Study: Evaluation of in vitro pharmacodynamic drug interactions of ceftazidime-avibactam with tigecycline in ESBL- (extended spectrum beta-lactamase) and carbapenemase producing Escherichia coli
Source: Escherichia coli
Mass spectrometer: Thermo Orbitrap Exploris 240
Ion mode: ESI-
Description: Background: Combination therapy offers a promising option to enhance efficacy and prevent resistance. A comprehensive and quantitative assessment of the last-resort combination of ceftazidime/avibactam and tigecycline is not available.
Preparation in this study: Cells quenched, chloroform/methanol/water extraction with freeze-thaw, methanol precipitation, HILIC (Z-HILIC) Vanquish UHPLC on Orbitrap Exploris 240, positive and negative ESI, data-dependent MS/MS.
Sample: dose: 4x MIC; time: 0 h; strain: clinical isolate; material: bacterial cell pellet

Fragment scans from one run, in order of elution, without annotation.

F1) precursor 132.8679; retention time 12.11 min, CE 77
66.890 ... 582
71.014 ... 1028
115.004 ... 2013
132.868 ... 9999

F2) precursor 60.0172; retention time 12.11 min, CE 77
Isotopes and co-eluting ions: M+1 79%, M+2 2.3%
60.017 ... 9999

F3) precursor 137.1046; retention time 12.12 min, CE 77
99.926 ... 5935
137.105 ... 9999

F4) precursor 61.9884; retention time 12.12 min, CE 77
45.994 ... 662
61.988 ... 9999

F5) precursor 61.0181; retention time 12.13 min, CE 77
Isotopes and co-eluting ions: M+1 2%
61.018 ... 9999

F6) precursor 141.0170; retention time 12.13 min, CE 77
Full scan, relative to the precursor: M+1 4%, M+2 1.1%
47.072 ... 2047
54.976 ... 1793
59.014 ... 9999
60.018 ... 6742

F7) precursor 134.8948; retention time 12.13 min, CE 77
99.926 ... 1455
113.978 ... 103
134.895 ... 9999

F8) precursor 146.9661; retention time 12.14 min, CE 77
61.988 ... 9999

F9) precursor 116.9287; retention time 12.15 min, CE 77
73.030 ... 9999
99.009 ... 972
99.926 ... 1683
116.929 ... 5048

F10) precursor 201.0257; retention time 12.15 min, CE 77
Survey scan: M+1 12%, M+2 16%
59.014 ... 9999
157.036 ... 699
201.025 ... 648

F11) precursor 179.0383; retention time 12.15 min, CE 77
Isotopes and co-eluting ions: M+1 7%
41.900 ... 9999
47.228 ... 8906
56.061 ... 8681
80.755 ... 8802
81.343 ... 9999
92.184 ... 9343
137.730 ... 8829

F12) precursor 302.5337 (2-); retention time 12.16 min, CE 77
78.959 ... 9999
81.030 ... 3508
268.523 ... 4184
522.024 ... 4116

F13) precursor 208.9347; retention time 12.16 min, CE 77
61.215 ... 9999
65.003 ... 9027
73.403 ... 8627
122.662 ... 8349

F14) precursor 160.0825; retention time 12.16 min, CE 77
41.002 ... 3149
79.070 ... 3698
98.063 ... 6176
115.089 ... 3737
117.139 ... 3091
160.083 ... 9999

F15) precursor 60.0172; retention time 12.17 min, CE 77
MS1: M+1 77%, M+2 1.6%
60.017 ... 9999

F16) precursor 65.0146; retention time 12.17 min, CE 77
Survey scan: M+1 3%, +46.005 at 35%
64.007 ... 666
65.015 ... 9999

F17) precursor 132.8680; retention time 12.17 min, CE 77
71.013 ... 1022
105.106 ... 561
115.004 ... 1372
132.868 ... 9999

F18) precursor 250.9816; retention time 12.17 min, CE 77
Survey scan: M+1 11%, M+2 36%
51.026 ... 8354
54.631 ... 9682
54.964 ... 7690
79.071 ... 7861
86.227 ... 9999
159.293 ... 8515

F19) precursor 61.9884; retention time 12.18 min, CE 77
45.994 ... 655
61.988 ... 9999

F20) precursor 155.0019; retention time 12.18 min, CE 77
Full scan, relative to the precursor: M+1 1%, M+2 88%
41.187 ... 9999

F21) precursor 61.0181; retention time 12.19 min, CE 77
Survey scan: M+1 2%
61.018 ... 9999

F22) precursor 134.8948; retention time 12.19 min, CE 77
64.989 ... 116
99.926 ... 1428
134.895 ... 9999

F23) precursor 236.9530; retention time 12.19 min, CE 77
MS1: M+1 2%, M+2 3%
59.014 ... 498
99.926 ... 2553
115.874 ... 408
116.929 ... 9999
142.980 ... 470

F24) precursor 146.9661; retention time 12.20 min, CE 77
45.994 ... 406
61.988 ... 9999

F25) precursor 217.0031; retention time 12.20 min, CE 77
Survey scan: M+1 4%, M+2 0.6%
59.014 ... 9999
174.993 ... 3100
217.003 ... 816

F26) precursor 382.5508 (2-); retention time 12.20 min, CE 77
94.692 ... 4196
114.572 ... 3403
118.734 ... 3828
118.842 ... 3574
127.892 ... 3674
134.048 ... 9999
189.233 ... 4233
333.571 ... 3374
461.333 ... 3596
619.266 ... 3825
665.581 ... 3733
729.473 ... 3462

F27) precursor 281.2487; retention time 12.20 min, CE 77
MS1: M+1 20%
188.926 ... 1424
281.248 ... 9999

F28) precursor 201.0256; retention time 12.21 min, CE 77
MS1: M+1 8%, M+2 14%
59.014 ... 9999
157.037 ... 731

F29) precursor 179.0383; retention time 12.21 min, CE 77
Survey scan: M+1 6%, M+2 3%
40.684 ... 9556
91.584 ... 9044
95.466 ... 9999
100.899 ... 8709
106.784 ... 9061

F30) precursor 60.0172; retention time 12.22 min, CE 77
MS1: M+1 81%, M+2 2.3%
60.017 ... 9999

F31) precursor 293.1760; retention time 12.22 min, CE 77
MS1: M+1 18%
92.031 ... 843
142.874 ... 872
192.118 ... 981
220.146 ... 4926
221.155 ... 9999
236.105 ... 6308
276.827 ... 965

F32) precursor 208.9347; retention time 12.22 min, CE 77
64.883 ... 9052
87.101 ... 9999

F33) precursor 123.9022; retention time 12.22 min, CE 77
43.220 ... 1099
68.694 ... 1006
72.044 ... 813
94.031 ... 1282
123.902 ... 9999

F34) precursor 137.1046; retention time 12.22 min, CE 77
99.926 ... 3458
137.105 ... 9999

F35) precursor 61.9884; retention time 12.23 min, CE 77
45.994 ... 669
61.988 ... 9999

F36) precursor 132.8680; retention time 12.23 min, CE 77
54.896 ... 766
71.014 ... 734
105.883 ... 776
115.004 ... 1705
132.868 ... 9999

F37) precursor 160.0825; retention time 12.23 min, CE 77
85.060 ... 3972
98.063 ... 6894
124.880 ... 3664
160.083 ... 9999

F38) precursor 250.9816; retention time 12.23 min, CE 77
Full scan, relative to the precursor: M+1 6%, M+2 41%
52.952 ... 7900
55.015 ... 9999
55.531 ... 8202
69.377 ... 8871
101.705 ... 8944
150.782 ... 8256
194.724 ... 9730
202.553 ... 8998
219.109 ... 8529

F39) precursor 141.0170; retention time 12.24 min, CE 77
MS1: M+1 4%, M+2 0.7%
59.014 ... 9999

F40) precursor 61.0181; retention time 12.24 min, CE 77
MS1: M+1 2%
61.018 ... 9999

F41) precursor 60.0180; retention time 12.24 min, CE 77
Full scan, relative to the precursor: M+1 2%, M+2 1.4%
60.017 ... 9999

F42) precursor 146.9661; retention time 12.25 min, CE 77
61.988 ... 9999
129.019 ... 884

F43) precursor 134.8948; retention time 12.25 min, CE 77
99.926 ... 1067
111.905 ... 116
134.895 ... 9999

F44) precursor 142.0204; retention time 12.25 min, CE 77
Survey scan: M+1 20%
40.458 ... 1809
47.462 ... 1595
59.014 ... 9999
59.712 ... 1662
60.017 ... 9315
61.649 ... 1611
124.014 ... 1949

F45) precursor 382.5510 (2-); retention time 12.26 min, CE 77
85.283 ... 629
93.553 ... 716
96.970 ... 1813
134.047 ... 9999
158.926 ... 2922
162.326 ... 725
174.980 ... 812
177.429 ... 709
211.001 ... 1621
272.958 ... 1285
339.078 ... 3215
357.086 ... 1313
407.611 ... 798
419.045 ... 1333
476.754 ... 746
686.142 ... 1190

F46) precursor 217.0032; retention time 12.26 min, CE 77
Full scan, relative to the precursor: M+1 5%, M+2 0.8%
59.014 ... 9999
174.993 ... 2788
217.003 ... 674

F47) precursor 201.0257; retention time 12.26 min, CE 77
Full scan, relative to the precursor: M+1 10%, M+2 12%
59.014 ... 9999
157.036 ... 798
201.027 ... 409

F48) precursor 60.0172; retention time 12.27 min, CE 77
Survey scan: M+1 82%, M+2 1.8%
59.014 ... 51
60.017 ... 9999

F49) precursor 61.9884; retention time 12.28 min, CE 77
45.993 ... 621
61.988 ... 9999

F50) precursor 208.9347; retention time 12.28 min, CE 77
47.822 ... 8817
79.705 ... 8568
192.840 ... 8998
198.054 ... 9999

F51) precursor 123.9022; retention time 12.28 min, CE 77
71.839 ... 950
72.093 ... 831
73.204 ... 1072
87.193 ... 871
110.027 ... 860
123.902 ... 9999

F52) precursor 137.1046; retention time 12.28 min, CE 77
99.926 ... 4010
116.102 ... 1140
137.105 ... 9999

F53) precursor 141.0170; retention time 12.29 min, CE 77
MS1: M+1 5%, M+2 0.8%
59.014 ... 9999

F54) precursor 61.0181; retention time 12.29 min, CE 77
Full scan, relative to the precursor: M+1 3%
61.018 ... 9999

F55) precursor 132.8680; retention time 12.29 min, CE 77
71.014 ... 1106
115.004 ... 1167
132.868 ... 9999

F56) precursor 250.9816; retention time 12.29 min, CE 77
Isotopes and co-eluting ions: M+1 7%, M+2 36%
59.553 ... 9999
159.797 ... 9315
236.587 ... 8295

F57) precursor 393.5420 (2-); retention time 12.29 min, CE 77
89.500 ... 9442
111.462 ... 7568
181.082 ... 9999
340.990 ... 8549
680.406 ... 9452

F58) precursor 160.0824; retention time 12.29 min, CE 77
87.023 ... 5068
90.961 ... 4284
97.015 ... 4863
98.063 ... 6074
143.056 ... 4875
160.082 ... 9999

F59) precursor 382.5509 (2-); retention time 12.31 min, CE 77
96.970 ... 2275
107.037 ... 722
134.047 ... 9999
158.925 ... 2308
174.980 ... 850
208.038 ... 450
211.002 ... 839
272.958 ... 1232
339.079 ... 2846
346.057 ... 708
352.925 ... 432
357.089 ... 2073
408.012 ... 817
419.044 ... 1521
686.146 ... 1056

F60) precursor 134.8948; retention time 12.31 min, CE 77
99.926 ... 1232
134.895 ... 9999

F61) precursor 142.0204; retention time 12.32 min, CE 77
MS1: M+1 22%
41.375 ... 1733
47.819 ... 1816
59.014 ... 9999
60.017 ... 7870
67.513 ... 1683
83.638 ... 1584

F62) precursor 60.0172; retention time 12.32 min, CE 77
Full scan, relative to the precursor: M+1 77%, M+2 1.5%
60.017 ... 9999

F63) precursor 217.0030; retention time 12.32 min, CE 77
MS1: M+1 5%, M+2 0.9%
59.014 ... 9999
174.993 ... 2661
217.003 ... 590
